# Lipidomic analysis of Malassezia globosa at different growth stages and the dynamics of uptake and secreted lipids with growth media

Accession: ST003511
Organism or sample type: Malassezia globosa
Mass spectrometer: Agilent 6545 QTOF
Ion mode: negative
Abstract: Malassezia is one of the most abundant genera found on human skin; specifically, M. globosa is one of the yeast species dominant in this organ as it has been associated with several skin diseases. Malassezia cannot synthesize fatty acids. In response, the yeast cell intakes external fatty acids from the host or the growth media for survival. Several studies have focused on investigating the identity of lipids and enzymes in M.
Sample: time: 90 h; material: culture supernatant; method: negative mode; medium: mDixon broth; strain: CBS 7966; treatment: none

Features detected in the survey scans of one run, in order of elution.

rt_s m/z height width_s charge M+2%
1363 529.464 2.3e3 5 1 -
1363 1602.375 2.0e3 6 1 -
1363 274.060 1.3e3 10 - -
1363 460.331 1.3e3 3 - -
1363 1528.356 1.1e3 6 - -
1363 564.346 1.1e3 6 - -
1363 399.294 1.0e3 5 - -
1363 104.001 1.0e3 12 - -
1363 297.048 2.8e3 7 - -
1363 566.382 2.3e3 6 - -
1363 474.316 2.3e3 8 - -
1363 186.007 2.2e3 5 - -
1363 412.312 1.6e3 5 - -
1363 431.301 1.3e3 10 1 -
1364 416.325 2.8e3 8 - -
1364 371.067 2.0e3 5 - -
1364 275.057 1.8e3 8 - -
1364 313.218 1.4e3 7 - -
1364 217.053 1.4e3 4 - -
1364 165.001 1.4e3 7 - -
1364 289.058 1.2e3 6 - -
1364 713.623 1.2e3 6 1 -
1364 157.015 1.1e3 3 - -
1364 233.009 2.6e3 13 - -
1364 452.296 2.0e3 13 - -
1364 399.312 1.8e3 10 - -
1364 415.322 1.8e3 9 - -
1364 414.311 1.5e3 6 - -
1364 204.018 1.3e3 10 - -
1364 473.362 1.1e3 3 - -
1364 510.319 9.6e2 8 - -
1364 1527.355 9.5e2 7 - -
1364 299.203 1.5e3 7 - -
1364 414.328 1.2e3 3 - -
1364 1530.354 1.2e3 6 - -
1365 187.003 2.8e3 13 - -
1365 453.291 2.1e3 9 - -
1365 264.056 1.2e3 1 - -
1365 247.063 1.1e3 11 - -
1365 177.000 1.1e3 7 - -
1365 160.008 1.0e3 7 - -
1365 461.330 1.8e3 11 1 -
1365 429.302 1.7e3 9 - -
1366 527.449 2.1e3 9 1 -
1366 415.317 2.0e3 16 - -
1366 769.621 1.1e3 8 - -
1366 446.320 1.5e3 14 - -
1366 460.335 9.9e2 8 - -
1366 413.309 2.6e3 9 - -
1366 415.311 2.4e3 5 - -
1366 995.879 1.4e3 6 1 -
1366 471.336 1.1e3 4 - -
1367 309.174 1.1e3 5 - -
1367 205.052 1.5e3 8 - -
1368 202.002 9.4e2 12 - -
1368 132.868 1.5e3 10 - -
1369 573.309 9.9e2 12 - -
1370 116.928 1.6e3 15 - -
1370 204.056 1.1e3 3 - -
1371 514.326 2.6e3 29 - -
1371 543.317 1.5e3 16 - -
1371 517.321 1.5e3 7 - -
1371 118.900 9.4e2 13 - -
1372 559.312 1.2e3 6 - -
1372 203.016 1.1e3 8 - -
1374 202.019 1.2e3 8 - -
1374 157.013 1.5e3 11 - -
1374 297.154 1.0e3 6 - -
1375 139.007 2.0e3 4 - -
1376 1675.392 1.9e3 5 1 -
1376 607.459 1.0e3 5 - -
1376 255.233 9.4e2 2 - -
1377 1789.388 1.8e3 5 1 -
1377 136.891 1.1e3 7 - -
1378 114.005 1.2e3 3 - -
1378 297.048 2.3e3 4 - -
1378 501.308 1.3e3 9 - -
1379 491.321 1.1e3 3 - -
1379 174.007 1.3e3 7 - -
1379 190.020 1.4e3 2 - -
1381 102.005 1.3e3 2 - -
1381 490.324 9.4e2 3 - -
1382 118.996 9.7e2 17 - -
1383 530.321 1.5e3 14 - -
1383 239.060 2.7e3 8 - -
1383 165.041 2.6e3 4 - -
1385 163.003 1.0e3 12 - -
1385 381.233 1.1e3 9 - -
1386 142.925 9.5e2 16 - -
1386 143.901 2.2e3 19 - -
1387 415.317 1.9e3 10 - -
1387 129.021 1.1e3 14 - -
1388 175.873 9.7e2 6 - -
1388 458.314 1.2e3 5 - -
1389 531.318 2.0e3 26 1 -
1389 175.004 1.5e3 20 - -
1389 204.016 1.4e3 2 - -
1391 559.324 1.0e3 3 - -
1392 516.324 2.1e3 15 - -
1392 542.320 1.1e3 7 - -
1392 501.307 1.3e3 6 - -
1392 163.003 1.2e3 2 - -
1392 218.928 1.0e3 7 - -
1393 146.012 1.2e3 3 - -
1394 156.014 1.5e3 2 - -
1394 559.311 9.4e2 4 - -
1395 461.330 1.9e3 10 - -
1395 1604.373 9.9e2 8 - -
1395 430.304 9.6e2 9 - -
1396 763.602 2.7e3 8 - -
1396 415.310 2.2e3 8 - -
1396 289.058 1.7e3 5 - -
1396 204.017 1.4e3 8 - -
1396 247.061 1.3e3 9 - -
1396 201.056 1.2e3 9 - -
1396 305.046 1.1e3 4 - -
1396 149.009 1.1e3 7 - -
1396 265.052 2.6e3 3 - -
1396 1678.393 1.9e3 6 - -
1396 133.010 1.7e3 8 - -
1396 264.057 1.0e3 6 - -
1396 186.007 2.3e3 9 - -
1396 200.059 1.3e3 7 - -
1396 202.002 1.1e3 5 - -
1396 272.984 1.1e3 2 - -
1396 264.054 1.0e3 4 - -
1397 205.052 2.1e3 4 - -
1397 500.366 1.8e3 9 - -
1397 431.301 1.5e3 7 - -
1397 112.007 1.2e3 4 - -
1397 165.001 1.2e3 3 - -
1397 567.382 1.1e3 9 - -
1397 298.049 1.0e3 7 - -
1397 318.104 9.9e2 3 - -
1397 190.004 9.6e2 7 - -
1397 1677.393 2.5e3 6 - -
1397 313.079 2.2e3 8 - -
1397 144.052 2.1e3 5 - -
1397 371.067 2.0e3 7 - -
1397 452.296 2.0e3 11 - -
1397 418.326 1.9e3 9 - -
1397 275.057 1.9e3 8 - -
1397 1679.392 1.7e3 6 1 68
1397 114.005 1.3e3 9 - -
1397 217.052 1.1e3 7 - -
1397 1602.374 1.0e3 6 1 -
1397 529.464 2.7e3 5 1 -
1397 191.001 2.5e3 6 - -
1397 304.051 1.5e3 6 - -
1397 202.019 1.3e3 8 - -
1397 203.000 1.3e3 6 - -
1397 1675.391 1.2e3 7 1 -
1397 369.302 1.1e3 6 - -
1397 248.960 1.0e3 10 - -
1398 115.002 2.7e3 5 - -
1398 134.895 2.4e3 9 - -
1398 509.318 1.7e3 8 - -
1398 607.460 1.6e3 6 1 -
1398 764.601 1.5e3 7 - -
1398 319.100 1.3e3 3 - -
1398 260.008 1.2e3 8 - -
1398 797.616 1.0e3 5 - -
1398 428.272 2.7e3 6 - -
1398 453.290 2.2e3 9 - -
1398 487.363 1.9e3 8 - -
1398 274.060 1.7e3 6 - -
1398 1176.782 1.4e3 12 1 -
1398 161.005 9.5e2 13 - -
1398 416.325 2.4e3 11 - -
1398 713.622 1.8e3 5 1 -
1398 510.319 1.1e3 5 - -
1398 231.016 9.8e2 9 - -
1399 527.449 2.0e3 9 1 -
1399 305.049 1.3e3 12 - -
1399 173.061 1.2e3 9 - -
1399 414.327 1.1e3 7 - -
1399 224.030 1.0e3 6 - -
1399 187.004 2.7e3 8 - -
1399 261.005 1.3e3 6 - -
1399 430.272 2.6e3 7 - -
1399 313.218 1.5e3 8 - -
1399 399.294 1.1e3 8 - -
1399 454.291 9.5e2 8 - -
1400 566.382 2.4e3 8 - -
1400 314.079 1.0e3 7 - -
1400 502.365 1.7e3 9 - -
1400 399.313 1.6e3 7 - -
1400 203.017 1.3e3 3 - -
1400 412.313 1.3e3 10 - -
1400 246.065 9.6e2 8 - -
1401 659.402 2.3e3 8 1 -
1401 104.021 1.7e3 1 - -
1401 413.310 2.5e3 7 - -
1401 414.310 1.3e3 11 - -
1401 415.320 2.2e3 11 - -
1401 446.320 1.8e3 12 - -
1401 769.622 1.5e3 6 - -
1401 132.013 1.5e3 5 - -
1401 462.313 1.3e3 8 - -
1403 297.154 1.0e3 15 - -
1403 340.204 1.2e3 4 - -
1403 175.020 9.7e2 3 - -
1404 500.310 9.4e2 10 - -
1404 487.363 1.7e3 3 - -
1405 128.002 1.2e3 8 - -
1406 1863.407 1.5e3 5 1 -
1406 530.323 1.1e3 2 - -
1406 1749.412 2.3e3 5 1 -
1406 415.310 1.2e3 3 - -
1407 415.323 1.6e3 3 - -
1407 513.329 9.5e2 19 - -
1407 162.007 9.4e2 5 - -
1407 415.316 1.9e3 7 - -
1408 149.008 1.2e3 3 - -
1409 532.320 1.2e3 6 - -
1410 573.309 1.0e3 13 - -
1412 157.011 1.5e3 2 - -
1414 415.320 1.6e3 8 - -
1414 142.925 9.7e2 2 - -
1415 415.310 1.7e3 7 - -
1415 136.891 1.1e3 6 - -
1416 116.928 1.7e3 13 - -
1416 118.996 1.2e3 8 - -
1417 982.990 1.1e3 25 - -
1417 559.323 1.2e3 12 - -
1417 443.320 9.8e2 3 - -
1417 755.625 1.9e3 21 - -
1418 573.310 1.0e3 10 - -
1418 516.324 2.0e3 14 - -
1418 530.321 1.6e3 10 - -
1419 186.956 9.7e2 12 - -
1419 514.326 2.4e3 20 - -
1419 1010.761 1.4e3 6 - -
1419 1008.763 1.1e3 7 - -
1420 531.318 2.1e3 17 - -
1420 1009.759 1.6e3 5 - -
1421 415.310 2.0e3 4 - -
1421 248.961 9.5e2 6 - -
1421 559.311 1.0e3 9 - -
1422 415.324 1.2e3 3 - -
1422 572.313 1.0e3 2 - -
1422 543.317 1.3e3 6 - -
1422 756.627 1.1e3 29 - -
1422 501.307 1.1e3 22 - -
1422 257.937 1.0e3 8 - -
1423 557.367 1.2e3 4 - -
1424 559.328 1.1e3 10 - -
1424 177.002 9.7e2 6 - -
1425 207.010 9.6e2 4 - -
1426 503.320 1.1e3 8 - -
1426 659.401 2.2e3 11 - -
1426 428.306 1.1e3 3 - -
1426 431.300 1.1e3 9 - -
1426 460.333 1.0e3 5 - -
1427 204.017 1.4e3 2 - -
1427 509.318 2.1e3 7 1 -
1427 305.048 2.3e3 6 - -
1427 304.051 2.1e3 7 - -
1427 289.059 1.8e3 5 - -
1427 156.014 1.1e3 8 - -
1427 200.060 1.1e3 6 - -
1427 160.009 1.0e3 4 - -
1428 233.009 2.5e3 9 - -
1428 275.057 2.1e3 6 - -
1428 232.013 1.9e3 11 - -
1428 149.009 1.6e3 8 - -
1428 172.064 1.5e3 5 - -
1428 313.218 1.4e3 5 - -
1428 255.234 1.1e3 13 - -
1428 190.004 9.6e2 5 - -
1428 231.011 9.5e2 5 - -
1428 117.000 9.4e2 6 - -
1428 264.056 1.6e3 8 - -
1428 165.001 1.6e3 3 - -
1428 1750.412 1.5e3 7 1 -
1428 529.322 9.7e2 5 - -
1428 173.061 1.7e3 5 - -
1428 319.100 1.6e3 4 - -
1428 203.000 1.1e3 6 - -
1428 277.054 1.1e3 3 - -
1428 225.028 1.1e3 5 - -
1428 1679.390 1.0e3 9 - -
1429 416.325 2.2e3 9 - -
1429 428.272 2.2e3 8 - -
1429 1176.783 2.1e3 5 1 -
1429 1753.411 1.5e3 8 - -
1429 216.054 1.2e3 4 - -
1429 242.177 1.0e3 10 - -
1429 113.003 2.0e3 8 - -
1429 224.029 1.9e3 7 - -
1429 607.461 1.6e3 5 1 -
1429 318.104 1.5e3 3 - -
1429 217.052 1.5e3 6 - -
1429 261.004 1.5e3 9 - -
1429 129.004 1.2e3 4 - -
1429 272.984 1.2e3 8 - -
1429 714.627 1.1e3 6 - -
1429 312.174 1.0e3 7 - -
1429 265.053 1.8e3 5 - -
1429 314.080 1.6e3 4 - -
1429 315.077 1.3e3 3 - -
1429 530.468 1.2e3 4 - -
1429 166.042 1.0e3 7 - -
1430 201.056 1.5e3 6 - -
1430 1754.410 1.3e3 8 1 -
1430 299.202 1.1e3 8 - -
1430 369.302 1.0e3 6 - -
1430 317.108 9.9e2 4 - -
1430 202.019 9.7e2 29 - -
1430 115.002 2.7e3 7 - -
1430 205.014 2.1e3 13 - -
1430 713.624 1.7e3 8 - -
1430 274.060 1.5e3 10 - -
1430 241.057 1.4e3 5 - -
1430 157.013 1.3e3 8 - -
1430 260.008 1.2e3 9 - -
1430 399.294 1.1e3 11 - -
1430 1749.408 9.9e2 8 - -
1430 186.007 2.2e3 9 - -
1430 104.021 1.9e3 8 - -
1430 1678.391 1.2e3 8 - -
1430 1529.351 9.7e2 10 1 67
1431 132.013 1.2e3 9 - -
1431 218.031 9.8e2 7 - -
1431 204.056 9.6e2 10 - -
1431 446.320 1.9e3 13 - -
1431 1603.371 1.1e3 9 1 77
1432 1953.474 1.3e3 4 1 75
1432 299.260 1.1e3 5 - -
1432 178.998 1.0e3 4 - -
1432 462.332 9.8e2 8 - -
1432 1937.427 2.2e3 4 1 -
1432 487.363 2.0e3 15 - -
1432 1869.435 1.2e3 3 - -
1433 399.312 2.0e3 7 - -
1433 190.019 1.1e3 13 - -
1433 1913.428 1.4e3 4 1 66
1434 414.328 1.1e3 6 - -
1434 428.307 1.3e3 6 - -
1434 444.322 1.5e3 15 - -
1435 129.020 1.1e3 11 - -
1436 457.320 1.3e3 4 - -
1436 783.565 1.1e3 32 - -
1436 813.601 1.0e3 28 - -
1438 161.005 9.8e2 4 - -
1439 257.937 9.9e2 3 - -
1439 128.998 1.7e3 7 - -
1439 162.007 1.0e3 4 - -
1440 769.622 1.7e3 17 - -
1440 756.628 1.3e3 18 - -
1441 202.002 1.1e3 5 - -
1441 516.324 1.6e3 7 - -
1441 558.326 1.0e3 6 - -
1441 490.314 9.8e2 4 - -
1442 572.312 9.5e2 20 - -
1443 530.320 1.5e3 12 - -
1443 443.321 9.5e2 11 - -
1444 335.014 1.0e3 8 - -
1444 136.862 9.8e2 10 - -
1444 982.988 1.0e3 5 - -
1444 461.329 2.0e3 23 - -
1444 415.309 2.0e3 4 - -
1445 163.003 1.0e3 11 - -
1445 240.061 1.4e3 4 - -
1445 218.929 1.3e3 10 - -
1445 490.319 1.1e3 4 - -
1446 116.928 1.6e3 8 - -
1446 531.319 1.6e3 13 - -
1446 501.306 9.4e2 2 - -
1447 462.315 1.4e3 6 - -
1447 559.315 1.1e3 20 1 -
1447 312.174 1.1e3 3 - -
1447 340.204 1.2e3 5 - -
1447 309.176 9.4e2 10 - -
1447 501.309 1.2e3 6 - -
1447 573.309 1.1e3 4 1 -
1448 755.626 2.3e3 18 - -
1448 471.382 2.3e3 7 - -
1449 447.315 2.4e3 24 - -
1449 399.294 1.2e3 14 - -
1449 202.019 1.2e3 13 - -
1449 460.334 1.3e3 5 - -
1449 369.302 9.5e2 7 - -
1450 430.272 1.8e3 12 - -
1450 1824.431 1.7e3 12 - -
1450 445.086 1.2e3 5 - -
1450 1987.449 1.2e3 4 1 85
1450 165.001 2.2e3 8 - -
1450 372.068 1.8e3 5 - -
1450 289.058 2.5e3 7 - -
1450 104.021 1.8e3 4 - -
1450 303.055 1.4e3 3 - -
1450 304.108 1.3e3 3 - -
1450 161.006 1.2e3 6 - -
1450 260.008 1.0e3 4 - -
1450 1829.427 1.0e3 14 - -
1451 298.049 2.6e3 4 - -
1451 217.052 2.1e3 5 - -
1451 1827.429 1.8e3 13 - -
1451 190.004 1.3e3 7 - -
